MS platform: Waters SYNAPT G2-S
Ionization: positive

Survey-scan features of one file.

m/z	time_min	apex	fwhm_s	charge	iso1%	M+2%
287.146	3.38	2.2e3	29	-	-	-
448.253	3.38	1.7e3	24	-	-	-
279.158	3.38	1.6e3	24	-	-	-
229.141	3.38	1.4e3	37	-	-	-
305.187	3.38	1.1e3	37	-	-	-
273.167	3.38	1.1e3	20	-	-	-
225.124	3.38	1.1e3	45	-	-	-
303.076	3.38	6.7e2	37	-	-	-
204.066	3.38	4.8e2	28	-	-	-
269.136	3.44	2.6e3	17	-	-	-
225.044	3.44	1.6e3	20	-	-	-
136.932	3.44	1.3e3	150	-	-	-
223.062	3.44	1.2e3	29	-	-	-
277.142	3.44	1.1e3	52	-	-	-
179.106	3.44	4.6e2	57	-	-	-
447.197	3.50	2.5e3	15	-	-	-
163.075	3.50	2.0e3	15	-	-	-
153.069	3.50	1.1e3	54	-	-	-
152.062	3.50	9.6e2	17	-	-	-
125.097	3.50	9.5e2	20	-	-	-
102.014	3.50	5.0e2	117	-	-	-
214.986	3.50	3.8e2	24	-	-	-
129.067	3.58	2.7e3	20	-	-	-
209.116	3.58	2.0e3	25	-	-	-
395.095	3.58	1.8e3	12	-	-	-
401.142	3.58	1.4e3	32	-	-	-
309.135	3.58	8.0e2	32	-	-	-
301.106	3.58	5.5e2	73	-	-	-
347.075	3.63	2.4e3	24	-	-	-
231.136	3.63	2.4e3	40	-	-	-
259.095	3.63	1.3e3	45	-	-	-
289.105	3.63	1.2e3	65	-	-	-
299.092	3.63	7.6e2	32	-	-	-
431.137	3.63	5.5e2	37	-	-	-
231.101	3.71	2.5e3	20	-	-	-
189.091	3.71	2.3e3	20	-	-	-
221.117	3.71	1.7e3	21	-	-	-
141.959	3.71	1.0e3	223	-	-	-
215.106	3.77	1.2e3	17	-	-	-
236.937	3.77	1.0e3	57	-	-	-
190.086	3.77	6.3e2	25	-	-	-
269.912	3.77	5.8e2	28	-	-	-
443.097	3.77	4.6e2	25	-	-	-
280.095	3.77	3.9e2	25	-	-	-
456.194	3.77	3.5e2	37	-	-	-
171.081	3.85	2.6e3	15	-	-	-
443.154	3.85	1.9e3	20	-	-	-
271.152	3.85	1.7e3	37	-	-	-
273.111	3.85	8.0e2	110	-	-	-
269.079	3.85	5.8e2	37	-	-	-
237.149	3.85	4.8e2	28	-	-	-
273.075	3.91	2.5e3	20	-	-	-
423.126	3.91	2.4e3	32	-	-	-
445.110	3.91	2.1e3	25	-	-	-
217.105	3.91	6.4e2	74	-	-	-
335.145	3.91	5.9e2	25	-	-	-
523.248	3.97	5.3e2	20	-	-	-
529.133	3.97	4.0e2	28	-	-	-
290.858	3.97	3.6e2	28	-	-	-
377.084	4.05	1.3e3	28	-	-	-
233.014	4.05	1.1e3	28	-	-	-
161.097	4.05	7.8e2	81	-	-	-
287.088	4.05	7.1e2	37	-	-	-
286.922	4.05	3.6e2	28	-	-	-
223.908	4.05	3.5e2	33	-	-	-
467.151	4.11	1.3e3	24	-	-	-
140.069	4.19	2.1e3	178	-	-	-
303.082	4.19	8.6e2	24	-	-	-
151.112	4.19	5.9e2	44	-	-	-
203.143	4.19	5.2e2	37	-	-	-
263.128	4.19	4.3e2	20	-	-	-
413.141	4.25	2.5e3	17	-	-	-
473.199	4.25	2.4e3	49	-	-	-
159.118	4.25	1.4e3	25	-	-	-
141.071	4.25	1.1e3	50	-	-	-
183.115	4.25	8.5e2	53	-	-	-
227.125	4.25	8.3e2	40	-	-	-
523.254	4.25	7.2e2	17	-	-	-
232.998	4.25	7.0e2	37	-	-	-
309.127	4.25	6.8e2	28	-	-	-
155.085	4.25	6.2e2	37	-	-	-
259.096	4.25	6.1e2	28	-	-	-
154.966	4.25	4.4e2	28	-	-	-
248.095	4.25	3.6e2	53	-	-	-
221.078	4.33	2.5e3	20	-	-	-
135.117	4.33	2.3e3	15	-	-	-
265.144	4.33	2.2e3	40	-	-	-
193.121	4.33	2.0e3	33	-	-	-
184.057	4.33	2.0e3	28	-	-	-
103.055	4.33	1.3e3	20	-	-	-
247.132	4.33	1.3e3	15	-	-	-
435.127	4.33	9.8e2	20	-	-	-
229.155	4.33	9.6e2	20	-	-	-
132.081	4.33	7.2e2	40	-	-	-
280.098	4.33	6.9e2	41	-	-	-
325.157	4.33	5.7e2	37	-	-	-
309.168	4.33	5.5e2	45	-	-	-
110.977	4.33	4.4e2	37	-	-	-
255.101	4.33	3.8e2	24	-	-	-
163.112	4.33	3.5e2	24	-	-	-
177.128	4.38	1.5e3	28	-	-	-
273.108	4.38	9.3e2	45	-	-	-
268.097	4.38	8.7e2	60	-	-	-
465.140	4.38	6.5e2	40	-	-	-
215.106	4.38	5.2e2	37	-	-	-
319.115	4.38	4.0e2	25	-	-	-
409.184	4.44	1.9e3	12	-	-	-
387.161	4.44	1.4e3	28	-	-	-
214.918	4.44	5.3e2	101	-	-	-
189.128	4.44	4.1e2	40	-	-	-
281.135	4.44	3.8e2	40	-	-	-
253.195	4.52	2.0e3	28	-	-	-
147.117	4.52	1.9e3	25	-	-	-
301.161	4.52	1.8e3	24	-	-	-
218.929	4.52	1.6e3	108	-	-	-
275.126	4.52	1.5e3	28	-	-	-
125.987	4.52	1.1e3	277	-	-	-
303.074	4.52	5.6e2	89	-	-	-
171.118	4.52	4.6e2	16	-	-	-
149.907	4.52	3.6e2	78	-	-	-
239.140	4.58	2.1e3	16	-	-	-
148.112	4.58	1.2e3	12	-	-	-
221.116	4.58	8.2e2	28	-	-	-
209.928	4.58	7.4e2	96	-	-	-
211.132	4.58	6.3e2	25	-	-	-
193.132	4.58	6.3e2	20	-	-	-
195.087	4.58	6.1e2	28	-	-	-
207.099	4.58	3.8e2	45	-	-	-
279.864	4.58	3.7e2	68	-	-	-
110.009	4.58	2.9e2	45	-	-	-
130.967	4.66	2.0e3	92	-	-	-
229.123	4.66	1.7e3	12	-	-	-
235.132	4.66	1.4e3	25	-	-	-
179.917	4.66	8.1e2	113	-	-	-
169.101	4.66	7.5e2	37	-	-	-
165.070	4.66	6.7e2	40	-	-	-
217.123	4.66	6.6e2	16	-	-	-
135.992	4.66	4.9e2	110	-	-	-
116.952	4.66	3.6e2	53	-	-	-
177.958	4.66	2.2e2	45	-	-	-
293.149	4.72	1.8e3	23	-	-	-
405.116	4.72	1.6e3	23	-	-	-
486.233	4.72	1.2e3	40	-	-	-
192.949	4.72	1.2e3	88	-	-	-
147.081	4.72	1.1e3	20	-	-	-
152.063	4.72	7.7e2	12	-	-	-
318.228	4.72	7.5e2	23	-	-	-
254.146	4.72	7.5e2	36	-	-	-
191.144	4.72	7.2e2	36	-	-	-
223.907	4.72	6.3e2	68	-	-	-
205.122	4.72	5.6e2	20	-	-	-
101.940	4.72	5.6e2	32	-	-	-
184.885	4.72	5.3e2	133	-	-	-
188.939	4.72	4.8e2	48	-	-	-
545.284	4.72	4.5e2	23	-	-	-
247.891	4.72	4.2e2	45	-	-	-
457.203	4.80	2.1e3	32	-	-	-
229.086	4.80	2.0e3	43	-	-	-
245.895	4.80	1.8e3	128	-	-	-
167.918	4.80	1.6e3	88	-	-	-
114.972	4.80	1.1e3	183	-	-	-
117.960	4.80	5.7e2	145	-	-	-
197.917	4.80	3.6e2	28	-	-	-
179.107	4.80	2.7e2	32	-	-	-
165.091	4.86	2.4e3	25	-	-	-
445.109	4.86	8.9e2	28	-	-	-
270.907	4.86	6.2e2	16	-	-	-
309.179	4.86	4.8e2	78	-	-	-
191.940	4.91	1.9e3	92	-	-	-
236.939	4.91	1.6e3	133	-	-	-
197.081	4.91	1.4e3	12	-	-	-
159.957	4.91	9.7e2	190	-	-	-
467.186	4.91	5.8e2	25	-	-	-
193.918	4.91	5.0e2	68	-	-	-
222.959	4.91	4.6e2	78	-	-	-
357.842	4.91	4.6e2	25	-	-	-
309.082	4.91	4.0e2	65	-	-	-
491.151	4.91	3.2e2	20	-	-	-
259.134	4.91	2.6e2	36	-	-	-
370.222	4.99	1.3e3	25	-	-	-
286.921	4.99	1.2e3	43	-	-	-
289.102	4.99	1.2e3	45	-	-	-
181.933	4.99	1.1e3	110	-	-	-
145.106	4.99	8.9e2	40	-	-	-
371.203	4.99	8.0e2	36	-	-	-
449.141	4.99	7.8e2	20	-	-	-
181.072	4.99	5.1e2	48	-	-	-
311.085	4.99	4.8e2	36	-	-	-
220.111	4.99	3.9e2	40	-	-	-
152.986	4.99	3.7e2	48	-	-	-
162.113	4.99	3.1e2	48	-	-	-
325.057	4.99	2.6e2	41	-	-	-
151.923	5.05	1.4e3	96	-	-	-
263.091	5.05	6.3e2	33	-	-	-
177.055	5.05	5.8e2	32	-	-	-
287.917	5.05	4.9e2	65	-	-	-
173.133	5.05	4.7e2	60	-	-	-
121.102	5.05	4.5e2	16	-	-	-
199.181	5.05	4.3e2	78	-	-	-
305.102	5.05	4.2e2	20	-	-	-
127.978	5.05	2.9e2	28	-	-	-
131.962	5.05	2.2e2	28	-	-	-
316.212	5.13	7.3e2	36	-	-	-
309.937	5.13	6.8e2	89	-	-	-
261.131	5.13	4.1e2	65	-	-	-
209.939	5.19	1.3e3	96	-	-	-
287.100	5.19	8.6e2	138	-	-	-
191.071	5.19	7.3e2	36	-	-	-
131.951	5.19	7.3e2	183	-	-	-
149.024	5.19	7.0e2	16	-	-	-
138.990	5.19	5.4e2	122	-	-	-
131.050	5.19	3.4e2	25	-	-	-
208.944	5.27	1.8e3	96	-	-	-
407.130	5.27	1.8e3	48	-	-	-
112.956	5.27	1.7e3	178	-	-	-
233.078	5.27	1.4e3	28	-	-	-
250.900	5.27	1.1e3	137	-	-	-
179.065	5.27	6.1e2	117	-	-	-
237.935	5.27	6.0e2	68	-	-	-
138.965	5.27	3.8e2	28	-	-	-
168.103	5.27	3.6e2	28	-	-	-
201.888	5.27	2.9e2	36	-	-	-
117.935	5.32	1.1e3	178	-	-	-
288.217	5.32	8.3e2	20	-	-	-
287.125	5.32	7.8e2	36	-	-	-
445.110	5.32	6.2e2	40	-	-	-
173.931	5.32	4.2e2	52	-	-	-
426.144	5.32	4.0e2	32	-	-	-
345.176	5.32	3.7e2	23	-	-	-
174.129	5.32	2.6e2	32	-	-	-
223.095	5.38	2.6e3	36	-	-	-
203.107	5.38	1.7e3	25	-	-	-
305.186	5.38	1.3e3	57	-	-	-
533.236	5.38	1.2e3	16	-	-	-
158.962	5.38	1.2e3	154	-	-	-
239.059	5.38	1.1e3	45	-	-	-
153.022	5.38	6.7e2	36	-	-	-
144.993	5.38	6.5e2	170	-	-	-
254.023	5.38	6.4e2	23	-	-	-
217.085	5.38	5.3e2	25	-	-	-
197.913	5.38	3.8e2	33	-	-	-
567.798	5.38	2.9e2	16	-	-	-
115.055	5.46	1.9e3	16	-	-	-
126.972	5.46	1.7e3	202	-	-	-
193.930	5.46	3.6e2	20	-	-	-
273.117	5.46	3.0e2	32	-	-	-
473.199	5.52	2.4e3	21	-	-	-
345.184	5.52	9.5e2	25	-	-	-
209.050	5.52	9.0e2	20	-	-	-
207.108	5.52	5.4e2	23	-	-	-
111.969	5.52	4.7e2	65	-	-	-
140.992	5.52	3.8e2	40	-	-	-
246.896	5.52	2.5e2	33	-	-	-
227.128	5.60	2.1e3	12	-	-	-
245.077	5.60	1.3e3	28	-	-	-
142.967	5.60	9.9e2	178	-	-	-
425.140	5.66	2.5e3	32	-	-	-
345.189	5.66	1.6e3	12	-	-	-
453.170	5.66	1.3e3	33	-	-	-
373.146	5.66	1.3e3	28	-	-	-
205.086	5.74	1.5e3	32	-	-	-
407.167	5.74	1.3e3	45	-	-	-
447.126	5.74	1.1e3	37	-	-	-
451.192	5.74	9.3e2	12	-	-	-
195.137	5.74	5.4e2	20	-	-	-
227.885	5.74	3.9e2	56	-	-	-
309.130	5.79	1.9e3	32	-	-	-
369.151	5.79	1.4e3	32	-	-	-
298.201	5.85	1.9e3	15	-	-	-
165.055	5.85	1.4e3	32	-	-	-
149.061	5.85	1.2e3	29	-	-	-
459.179	5.85	7.0e2	20	-	-	-
187.126	5.85	4.4e2	153	-	-	-
239.180	5.93	2.6e3	25	-	-	-
217.122	5.93	2.6e3	25	-	-	-
229.143	5.93	2.3e3	20	-	-	-
509.273	5.93	2.1e3	13	-	-	-
157.102	5.93	1.8e3	78	-	-	-
449.141	5.93	1.5e3	12	-	-	-
314.141	5.93	1.4e3	33	-	-	-
437.143	5.93	1.3e3	32	-	-	-
435.162	5.99	2.6e3	46	-	-	-
229.122	5.99	2.1e3	22	-	-	-
201.127	5.99	1.9e3	29	-	-	-
203.107	5.99	1.8e3	29	-	-	-
281.136	5.99	1.7e3	44	-	-	-
214.987	5.99	1.5e3	29	-	-	-
288.127	5.99	1.3e3	20	-	-	-
183.117	5.99	1.3e3	78	-	-	-
265.142	5.99	1.3e3	24	-	-	-
201.091	5.99	1.0e3	34	-	-	-
461.140	5.99	1.0e3	25	-	-	-
205.123	5.99	9.7e2	34	-	-	-
261.112	5.99	9.6e2	29	-	-	-
175.075	5.99	9.1e2	36	-	-	-
488.249	5.99	8.1e2	17	-	-	-
249.112	6.07	2.7e3	36	-	-	-
427.157	6.07	1.9e3	37	-	-	-
209.116	6.07	7.5e2	29	-	-	-
141.018	6.07	6.9e2	32	-	-	-
560.306	6.13	2.5e3	29	-	-	-
121.066	6.13	2.4e3	29	-	-	-
128.062	6.13	2.4e3	49	-	-	-
117.071	6.13	2.1e3	21	-	-	-
221.154	6.13	1.9e3	78	-	-	-
149.133	6.13	1.9e3	78	-	-	-
129.069	6.13	1.9e3	54	-	-	-
143.086	6.13	1.9e3	49	-	-	-
225.164	6.13	1.8e3	33	-	-	-
251.179	6.13	1.7e3	24	-	-	-
311.146	6.13	1.7e3	45	-	-	-
163.076	6.13	1.7e3	42	-	-	-
335.222	6.13	1.3e3	58	-	-	-
187.112	6.13	1.2e3	54	-	-	-
227.143	6.13	1.1e3	66	-	-	-
197.132	6.13	1.1e3	78	-	-	-
236.168	6.13	9.3e2	57	-	-	-
173.097	6.13	8.5e2	70	-	-	-
142.078	6.13	7.9e2	50	-	-	-
151.112	6.22	2.5e3	50	-	-	-
179.107	6.22	2.4e3	16	-	-	-
219.138	6.22	1.3e3	78	-	-	-
409.219	6.22	1.1e3	46	-	-	-
235.095	6.22	1.0e3	49	-	-	-
499.213	6.22	9.6e2	54	-	-	-
215.142	6.22	8.1e2	29	-	-	-
479.189	6.27	2.2e3	33	-	-	-
177.127	6.27	1.5e3	63	-	-	-
195.138	6.27	1.5e3	29	-	-	-
319.152	6.27	1.5e3	62	-	-	-
259.094	6.27	1.3e3	24	-	-	-
185.132	6.27	1.3e3	87	-	-	-
213.164	6.34	2.3e3	46	-	-	-
145.102	6.34	2.3e3	87	-	-	-
171.117	6.34	2.0e3	61	-	-	-
243.137	6.34	2.0e3	51	-	-	-
263.163	6.34	2.0e3	50	-	-	-
317.137	6.34	1.7e3	49	-	-	-
203.143	6.34	1.4e3	62	-	-	-
161.060	6.34	9.9e2	44	-	-	-
179.144	6.34	8.2e2	24	-	-	-
168.081	6.34	6.3e2	37	-	-	-
349.199	6.42	2.2e3	41	-	-	-
189.127	6.42	1.6e3	41	-	-	-
551.279	6.42	1.4e3	22	-	-	-
401.214	6.42	1.3e3	49	-	-	-
351.178	6.42	1.2e3	50	-	-	-
333.168	6.42	9.3e2	46	-	-	-
123.117	6.48	2.5e3	29	-	-	-
246.154	6.48	2.2e3	34	-	-	-
135.081	6.48	1.9e3	46	-	-	-
463.193	6.48	1.7e3	37	-	-	-
217.032	6.48	1.6e3	66	-	-	-
163.112	6.48	1.3e3	66	-	-	-
307.153	6.48	1.2e3	24	-	-	-
217.159	6.48	1.1e3	36	-	-	-
273.185	6.48	9.6e2	49	-	-	-
229.158	6.48	8.6e2	95	-	-	-
263.125	6.48	7.6e2	54	-	-	-
118.066	6.56	2.5e3	66	-	-	-
277.216	6.56	2.5e3	21	-	-	-
141.070	6.56	2.4e3	37	-	-	-
177.092	6.56	2.2e3	29	-	-	-
152.063	6.56	2.1e3	41	-	-	-
249.147	6.56	1.8e3	25	-	-	-
297.182	6.56	1.7e3	37	-	-	-
275.163	6.56	1.7e3	41	-	-	-
414.269	6.56	8.7e2	110	-	-	-
337.162	6.56	8.3e2	45	-	-	-
172.976	6.62	2.2e3	78	-	-	-
435.198	6.62	2.1e3	24	-	-	-
429.209	6.62	1.7e3	21	-	-	-
175.112	6.62	1.6e3	73	-	-	-
553.260	6.62	1.6e3	45	-	-	-
531.219	6.62	1.4e3	29	-	-	-
443.190	6.62	1.3e3	33	-	-	-
509.234	6.62	1.2e3	37	-	-	-
191.106	6.70	2.5e3	41	-	-	-
215.106	6.70	1.7e3	41	-	-	-
339.178	6.70	1.3e3	34	-	-	-
251.163	6.70	8.8e2	78	-	-	-
303.158	6.70	8.1e2	34	-	-	-
428.278	6.76	2.6e3	20	-	-	-
295.152	6.76	2.3e3	71	-	-	-
483.219	6.76	2.3e3	34	-	-	-
353.193	6.76	2.2e3	34	-	-	-
193.122	6.76	1.7e3	46	-	-	-
391.284	6.76	1.6e3	32	-	-	-
237.185	6.76	1.6e3	24	-	-	-
301.215	6.76	1.5e3	34	-	-	-
241.195	6.76	1.2e3	50	-	-	-
375.177	6.76	1.2e3	29	-	-	-
307.189	6.76	1.0e3	24	-	-	-
507.214	6.76	9.3e2	29	-	-	-
233.154	6.76	8.0e2	98	-	-	-
159.117	6.82	2.1e3	83	-	-	-
247.169	6.82	1.9e3	41	-	-	-
275.201	6.82	1.3e3	53	-	-	-
393.225	6.82	1.2e3	58	-	-	-
363.178	6.82	1.1e3	58	-	-	-
